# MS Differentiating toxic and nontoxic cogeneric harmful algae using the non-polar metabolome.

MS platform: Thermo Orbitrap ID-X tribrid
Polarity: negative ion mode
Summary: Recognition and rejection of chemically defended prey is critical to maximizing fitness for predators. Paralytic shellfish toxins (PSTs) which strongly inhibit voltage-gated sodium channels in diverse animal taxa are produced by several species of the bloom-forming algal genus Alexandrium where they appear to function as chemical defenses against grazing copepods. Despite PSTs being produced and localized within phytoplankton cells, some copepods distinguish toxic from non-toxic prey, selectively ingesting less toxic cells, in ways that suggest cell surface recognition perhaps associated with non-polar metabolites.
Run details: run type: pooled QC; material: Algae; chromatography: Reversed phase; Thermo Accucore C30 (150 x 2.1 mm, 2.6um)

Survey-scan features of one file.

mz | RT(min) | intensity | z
427.234 | 0.91 | 4.8e5 | -
385.166 | 0.91 | 4.7e5 | -
285.171 | 0.91 | 4.4e5 | -
499.256 | 0.91 | 4.1e5 | -
441.213 | 0.91 | 4.1e5 | -
455.229 | 0.91 | 4.1e5 | -
725.354 | 0.91 | 3.7e5 | -
487.256 | 0.91 | 3.5e5 | 1
469.245 | 0.91 | 3.3e5 | -
445.245 | 0.91 | 3.3e5 | -
501.235 | 0.91 | 3.1e5 | -
353.197 | 0.91 | 2.9e5 | -
439.234 | 0.91 | 2.7e5 | -
541.267 | 0.91 | 2.7e5 | -
239.129 | 0.91 | 2.6e5 | -
381.192 | 0.91 | 2.5e5 | -
441.177 | 0.91 | 2.4e5 | -
475.211 | 0.91 | 2.3e5 | -
531.282 | 0.91 | 2.3e5 | -
497.240 | 0.91 | 2.2e5 | -
1522.998 | 0.91 | 1.8e5 | -
503.287 | 0.91 | 1.6e5 | -
393.192 | 0.91 | 1.6e5 | -
597.328 | 0.91 | 1.5e5 | -
246.960 | 0.91 | 1.4e5 | -
311.187 | 0.92 | 6.6e5 | -
573.291 | 0.92 | 4.4e5 | -
397.223 | 0.92 | 3.8e5 | -
709.359 | 0.92 | 3.7e5 | -
587.270 | 0.92 | 3.7e5 | -
315.181 | 0.92 | 3.5e5 | -
529.267 | 0.92 | 3.3e5 | -
543.282 | 0.92 | 3.0e5 | -
301.166 | 0.92 | 2.8e5 | -
473.276 | 0.92 | 2.8e5 | -
525.272 | 0.92 | 2.4e5 | -
433.208 | 0.92 | 2.3e5 | -
615.302 | 0.92 | 2.1e5 | -
571.312 | 0.92 | 2.1e5 | -
545.298 | 0.92 | 2.0e5 | -
587.307 | 0.92 | 2.0e5 | -
345.191 | 0.92 | 1.9e5 | -
629.318 | 0.92 | 1.8e5 | -
259.156 | 0.92 | 1.6e5 | -
343.212 | 0.93 | 4.6e5 | -
457.245 | 0.93 | 4.6e5 | -
571.275 | 0.93 | 4.0e5 | -
425.218 | 0.93 | 3.5e5 | -
557.296 | 0.93 | 2.9e5 | -
483.261 | 0.93 | 2.8e5 | -
515.287 | 0.93 | 2.7e5 | -
367.212 | 0.93 | 2.6e5 | -
329.197 | 0.93 | 2.5e5 | -
287.187 | 0.93 | 2.1e5 | -
741.349 | 0.93 | 1.9e5 | -
603.302 | 0.93 | 1.8e5 | -
383.153 | 0.93 | 1.6e5 | -
389.218 | 0.93 | 1.6e5 | -
539.287 | 0.93 | 1.4e5 | -
167.002 | 0.93 | 1.3e5 | -
350.126 | 0.94 | 8.3e5 | -
221.082 | 0.94 | 5.9e5 | -
411.239 | 0.94 | 3.6e5 | -
485.276 | 0.94 | 3.3e5 | -
459.260 | 0.94 | 2.4e5 | -
583.312 | 0.94 | 1.7e5 | -
174.956 | 0.95 | 6.5e5 | -
399.239 | 0.95 | 5.8e5 | -
355.212 | 0.95 | 5.2e5 | -
383.207 | 0.95 | 3.7e5 | -
401.254 | 0.95 | 2.3e5 | -
559.312 | 0.95 | 2.0e5 | -
326.205 | 0.95 | 1.9e5 | -
599.307 | 0.95 | 1.8e5 | -
553.267 | 0.95 | 1.8e5 | -
345.228 | 0.95 | 1.3e5 | -
156.981 | 0.95 | 1.3e5 | -
313.202 | 0.96 | 7.6e5 | 1
471.261 | 0.96 | 3.7e5 | -
453.250 | 0.96 | 2.7e5 | -
708.347 | 0.96 | 2.0e5 | -
387.185 | 0.96 | 1.9e5 | -
543.319 | 0.96 | 1.8e5 | -
173.436 | 0.96 | 1.7e5 | -
387.239 | 0.96 | 1.7e5 | -
423.185 | 0.96 | 1.7e5 | -
553.303 | 0.96 | 1.6e5 | -
423.239 | 0.96 | 1.5e5 | -
447.260 | 0.96 | 1.5e5 | -
305.176 | 0.96 | 1.3e5 | -
269.122 | 0.97 | 4.3e5 | -
359.126 | 0.97 | 2.0e5 | -
1094.766 | 0.97 | 1.6e5 | -
458.248 | 0.97 | 1.4e5 | -
589.322 | 0.97 | 1.4e5 | -
269.176 | 0.98 | 6.4e5 | 1
249.153 | 0.98 | 3.1e5 | -
159.975 | 0.98 | 2.9e5 | -
409.223 | 0.98 | 1.7e5 | -
213.150 | 0.98 | 1.5e5 | -
431.265 | 0.98 | 1.4e5 | -
373.223 | 0.99 | 3.2e5 | -
529.303 | 0.99 | 2.0e5 | -
235.134 | 0.99 | 1.8e5 | -
386.226 | 0.99 | 1.6e5 | -
414.258 | 0.99 | 1.3e5 | -
375.217 | 0.99 | 1.3e5 | -
719.406 | 1.00 | 6.6e5 | 1
683.429 | 1.00 | 6.3e5 | 1
357.228 | 1.00 | 5.3e5 | 1
243.161 | 1.00 | 4.7e5 | -
213.056 | 1.00 | 4.4e5 | -
497.276 | 1.00 | 2.3e5 | -
1596.039 | 1.00 | 2.0e5 | -
601.323 | 1.00 | 1.8e5 | -
359.244 | 1.00 | 1.5e5 | -
451.234 | 1.00 | 1.4e5 | -
457.281 | 1.00 | 3.4e5 | -
589.334 | 1.00 | 2.8e5 | -
395.244 | 1.00 | 2.5e5 | -
672.269 | 1.00 | 2.2e5 | -
684.327 | 1.00 | 1.7e5 | -
557.332 | 1.00 | 1.5e5 | -
437.255 | 1.00 | 1.4e5 | -
356.216 | 1.00 | 1.4e5 | -
339.217 | 1.01 | 7.5e5 | 1
499.292 | 1.01 | 2.9e5 | -
541.303 | 1.01 | 2.3e5 | -
1127.723 | 1.01 | 1.8e5 | -
1101.708 | 1.01 | 1.6e5 | 1
413.255 | 1.02 | 5.0e5 | -
455.266 | 1.02 | 3.7e5 | -
462.964 | 1.02 | 3.5e5 | -
1093.763 | 1.02 | 2.3e5 | -
418.974 | 1.02 | 2.2e5 | -
437.201 | 1.02 | 1.9e5 | -
487.292 | 1.02 | 1.8e5 | -
629.152 | 1.02 | 1.5e5 | -
173.926 | 1.02 | 1.4e5 | -
525.308 | 1.03 | 1.9e5 | -
191.108 | 1.03 | 1.7e5 | -
337.202 | 1.03 | 1.4e5 | -
501.308 | 1.03 | 1.2e5 | -
285.207 | 1.04 | 8.3e5 | 1
1114.711 | 1.04 | 5.9e5 | -
383.244 | 1.04 | 5.4e5 | 1
281.176 | 1.04 | 3.3e5 | -
425.255 | 1.04 | 3.1e5 | -
1009.705 | 1.04 | 2.9e5 | 1
301.202 | 1.04 | 2.5e5 | -
351.181 | 1.04 | 2.1e5 | -
1017.507 | 1.04 | 2.0e5 | -
1079.747 | 1.04 | 1.8e5 | 1
467.266 | 1.04 | 1.8e5 | -
391.179 | 1.04 | 1.7e5 | -
567.317 | 1.04 | 1.3e5 | -
353.233 | 1.05 | 5.8e5 | 1
369.228 | 1.05 | 5.0e5 | -
469.281 | 1.05 | 3.4e5 | -
642.290 | 1.05 | 2.9e5 | -
1068.706 | 1.05 | 2.6e5 | -
513.308 | 1.05 | 2.6e5 | 1
622.359 | 1.05 | 2.5e5 | -
701.174 | 1.05 | 2.1e5 | 1
374.245 | 1.06 | 2.5e5 | -
652.319 | 1.06 | 2.2e5 | -
409.260 | 1.06 | 2.0e5 | -
495.297 | 1.06 | 1.5e5 | -
488.239 | 1.06 | 1.2e5 | -
180.066 | 1.06 | 1.2e5 | -
420.251 | 1.07 | 4.9e5 | -
257.176 | 1.07 | 4.3e5 | -
723.339 | 1.07 | 2.7e5 | -
295.192 | 1.07 | 2.1e5 | -
717.169 | 1.07 | 1.9e5 | -
481.281 | 1.07 | 1.9e5 | -
297.125 | 1.07 | 1.9e5 | -
638.354 | 1.08 | 5.8e5 | 1
534.229 | 1.08 | 5.4e5 | -
1165.650 | 1.08 | 3.4e5 | 1
443.265 | 1.08 | 3.2e5 | -
493.318 | 1.08 | 3.0e5 | -
439.270 | 1.08 | 2.6e5 | -
645.310 | 1.08 | 2.1e5 | -
315.218 | 1.08 | 2.0e5 | -
555.317 | 1.08 | 1.9e5 | -
283.138 | 1.08 | 1.6e5 | -
569.333 | 1.08 | 1.6e5 | -
371.244 | 1.09 | 3.1e5 | 1
1115.705 | 1.09 | 2.6e5 | 1
1158.622 | 1.09 | 1.7e5 | -
387.286 | 1.09 | 1.6e5 | -
386.263 | 1.09 | 1.5e5 | -
1067.702 | 1.10 | 3.7e5 | -
700.161 | 1.10 | 3.2e5 | -
766.297 | 1.10 | 2.1e5 | -
807.490 | 1.10 | 1.9e5 | -
337.238 | 1.10 | 1.9e5 | -
293.176 | 1.11 | 7.3e5 | 1
385.259 | 1.12 | 5.3e5 | -
512.961 | 1.12 | 3.0e5 | -
298.211 | 1.13 | 1.7e5 | -
365.233 | 1.13 | 1.5e5 | -
515.324 | 1.13 | 1.5e5 | -
699.158 | 1.14 | 6.7e5 | -
427.270 | 1.14 | 3.6e5 | -
428.237 | 1.14 | 1.5e5 | -
269.130 | 1.15 | 4.4e5 | 1
309.153 | 1.15 | 2.2e5 | -
242.083 | 1.15 | 2.1e5 | -
443.302 | 1.15 | 1.9e5 | -
719.340 | 1.16 | 4.8e5 | 1
299.223 | 1.16 | 3.8e5 | 1
453.286 | 1.16 | 2.8e5 | -
454.245 | 1.16 | 1.4e5 | -
1128.727 | 1.16 | 1.4e5 | -
499.172 | 1.17 | 4.0e5 | 1
368.252 | 1.17 | 1.8e5 | -
168.836 | 1.18 | 3.6e5 | -
421.155 | 1.18 | 2.3e5 | -
160.842 | 1.18 | 1.7e5 | -
170.833 | 1.19 | 4.9e5 | -
367.249 | 1.20 | 7.5e5 | -
677.281 | 1.20 | 1.5e5 | -
785.321 | 1.20 | 1.3e5 | -
172.830 | 1.22 | 3.0e5 | -
687.310 | 1.22 | 1.5e5 | -
539.324 | 1.23 | 1.6e5 | -
384.124 | 1.23 | 1.5e5 | -
707.305 | 1.23 | 2.9e5 | 1
249.150 | 1.23 | 1.2e5 | -
255.197 | 1.24 | 4.2e5 | -
471.297 | 1.24 | 2.8e5 | -
671.328 | 1.24 | 1.4e5 | -
587.343 | 1.24 | 1.4e5 | -
357.207 | 1.24 | 1.3e5 | -
674.347 | 1.24 | 1.3e5 | -
527.324 | 1.25 | 2.3e5 | -
709.321 | 1.26 | 7.4e5 | -
429.250 | 1.26 | 4.0e5 | 1
552.319 | 1.26 | 2.5e5 | 1
723.375 | 1.26 | 2.2e5 | 1
1115.715 | 1.26 | 1.6e5 | -
502.339 | 1.26 | 1.4e5 | -
849.308 | 1.26 | 1.3e5 | -
441.286 | 1.27 | 4.6e5 | -
1165.651 | 1.27 | 4.3e5 | -
399.275 | 1.28 | 5.6e5 | 1
356.252 | 1.28 | 2.4e5 | -
208.098 | 1.29 | 6.8e5 | 1
381.264 | 1.29 | 6.3e5 | -
289.181 | 1.29 | 3.2e5 | 1
437.291 | 1.29 | 1.7e5 | -
759.216 | 1.29 | 1.6e5 | -
562.956 | 1.30 | 8.3e5 | 1
285.208 | 1.30 | 5.2e5 | 1
673.344 | 1.30 | 4.0e5 | -
722.358 | 1.30 | 3.4e5 | -
1166.654 | 1.30 | 3.3e5 | 1
571.348 | 1.30 | 1.6e5 | -
1393.702 | 1.30 | 1.4e5 | 1
518.968 | 1.30 | 1.3e5 | -
293.140 | 1.31 | 6.9e5 | 1
710.324 | 1.31 | 2.4e5 | -
172.832 | 1.31 | 1.4e5 | -
442.290 | 1.31 | 1.3e5 | -
787.324 | 1.31 | 1.3e5 | -
199.805 | 1.32 | 5.6e5 | -
413.291 | 1.32 | 3.4e5 | 1
174.829 | 1.32 | 1.6e5 | -
415.270 | 1.33 | 3.7e5 | -
787.337 | 1.33 | 3.6e5 | 1
329.233 | 1.33 | 3.1e5 | -
711.318 | 1.33 | 2.1e5 | -
382.268 | 1.33 | 1.7e5 | -
398.263 | 1.33 | 1.4e5 | -
323.223 | 1.34 | 4.4e5 | 1
971.505 | 1.34 | 2.4e5 | -
833.328 | 1.34 | 1.5e5 | -
529.339 | 1.34 | 1.5e5 | -
554.333 | 1.35 | 2.4e5 | -
423.275 | 1.35 | 1.9e5 | -
269.213 | 1.35 | 1.7e5 | -
429.286 | 1.35 | 1.5e5 | -
307.192 | 1.35 | 1.3e5 | -
397.260 | 1.35 | 5.1e5 | -
425.291 | 1.35 | 4.7e5 | -
455.302 | 1.35 | 4.5e5 | 1
411.275 | 1.35 | 3.7e5 | -
497.313 | 1.35 | 2.5e5 | 1
370.268 | 1.35 | 2.4e5 | -
467.302 | 1.35 | 2.1e5 | 1
597.364 | 1.35 | 1.7e5 | -
401.291 | 1.35 | 1.6e5 | -
553.340 | 1.35 | 1.6e5 | -
509.313 | 1.35 | 1.5e5 | -
641.390 | 1.35 | 1.5e5 | -
215.165 | 1.35 | 1.4e5 | -
173.436 | 1.35 | 1.2e5 | -
195.811 | 1.36 | 6.9e5 | -
343.249 | 1.36 | 5.0e5 | -
199.805 | 1.36 | 4.9e5 | -
507.338 | 1.36 | 3.8e5 | -
807.436 | 1.36 | 2.8e5 | 1
483.297 | 1.36 | 2.3e5 | -
387.275 | 1.36 | 1.8e5 | -
548.254 | 1.36 | 1.6e5 | -
581.332 | 1.37 | 1.7e5 | -
373.202 | 1.37 | 1.6e5 | -
239.068 | 1.37 | 1.4e5 | -
493.227 | 1.38 | 1.4e5 | -
509.277 | 1.39 | 5.8e5 | -
536.345 | 1.39 | 5.4e5 | 1
547.251 | 1.39 | 4.4e5 | -
543.282 | 1.39 | 1.5e5 | -
329.270 | 1.39 | 1.5e5 | -
507.338 | 1.40 | 4.6e5 | -
833.403 | 1.40 | 4.4e5 | 1
481.318 | 1.40 | 2.3e5 | -
428.310 | 1.40 | 1.8e5 | -
173.435 | 1.40 | 1.7e5 | -
341.004 | 1.40 | 1.6e5 | -
271.228 | 1.40 | 1.3e5 | -
587.013 | 1.40 | 1.3e5 | 3
523.329 | 1.40 | 1.3e5 | -
669.258 | 1.41 | 6.6e5 | -
463.271 | 1.41 | 5.2e5 | -
572.271 | 1.41 | 2.5e5 | -
583.348 | 1.41 | 1.4e5 | -
509.277 | 1.43 | 5.7e5 | 1
593.242 | 1.43 | 1.7e5 | -
229.181 | 1.43 | 1.4e5 | -
1081.718 | 1.43 | 1.2e5 | -
427.307 | 1.44 | 5.7e5 | -
293.213 | 1.44 | 5.4e5 | -
511.329 | 1.44 | 2.8e5 | -
1127.724 | 1.44 | 2.8e5 | 1
670.261 | 1.44 | 2.8e5 | -
1065.565 | 1.44 | 2.7e5 | 1
337.238 | 1.44 | 2.6e5 | 1
277.145 | 1.44 | 2.5e5 | -
835.467 | 1.44 | 1.5e5 | -
1016.617 | 1.44 | 1.3e5 | -
1097.713 | 1.45 | 2.5e5 | 1
357.264 | 1.45 | 2.5e5 | -
495.334 | 1.45 | 2.5e5 | -
323.169 | 1.45 | 1.9e5 | -
464.274 | 1.45 | 1.8e5 | -
317.212 | 1.45 | 1.6e5 | -
508.341 | 1.45 | 1.2e5 | -
821.452 | 1.46 | 6.4e5 | 1
395.280 | 1.46 | 4.5e5 | 1
469.237 | 1.46 | 2.7e5 | 1
558.328 | 1.46 | 1.4e5 | -
485.313 | 1.47 | 2.9e5 | -
309.207 | 1.47 | 2.6e5 | -
279.164 | 1.47 | 1.7e5 | -
315.196 | 1.47 | 1.5e5 | -
1051.707 | 1.47 | 1.4e5 | 1
415.249 | 1.47 | 1.4e5 | -
321.174 | 1.47 | 7.3e5 | 1
199.805 | 1.47 | 2.6e5 | -
645.343 | 1.47 | 2.1e5 | -
200.859 | 1.47 | 1.7e5 | -
310.178 | 1.47 | 1.6e5 | -
415.318 | 1.47 | 1.3e5 | -
549.266 | 1.48 | 2.2e5 | -
478.272 | 1.49 | 5.7e5 | 1
612.953 | 1.49 | 5.6e5 | 1
721.365 | 1.50 | 1.6e5 | -
557.369 | 1.50 | 1.6e5 | -
580.349 | 1.51 | 6.6e5 | -
585.364 | 1.51 | 1.4e5 | -
547.269 | 1.52 | 7.0e5 | 1
379.156 | 1.52 | 1.2e5 | -
289.181 | 1.53 | 6.3e5 | 1
823.467 | 1.53 | 5.1e5 | 1
671.274 | 1.53 | 3.7e5 | 1
747.372 | 1.53 | 2.3e5 | -
419.221 | 1.53 | 2.2e5 | -
407.280 | 1.53 | 1.3e5 | -
556.349 | 1.54 | 2.8e5 | 1
581.352 | 1.54 | 2.5e5 | -
773.507 | 1.54 | 2.2e5 | -
420.229 | 1.54 | 1.4e5 | -
671.200 | 1.54 | 1.4e5 | 1
409.296 | 1.55 | 6.6e5 | 1
671.349 | 1.55 | 4.0e5 | 1
511.292 | 1.55 | 3.5e5 | -
1018.633 | 1.55 | 3.4e5 | 1
451.307 | 1.55 | 1.6e5 | -
625.284 | 1.56 | 5.4e5 | 1
499.329 | 1.56 | 2.5e5 | 1
541.752 | 1.56 | 2.3e5 | -
422.255 | 1.56 | 2.1e5 | -
497.274 | 1.56 | 1.9e5 | -
403.226 | 1.56 | 1.2e5 | -
353.200 | 1.57 | 4.7e5 | -
772.504 | 1.57 | 4.4e5 | -
967.669 | 1.57 | 3.4e5 | 1
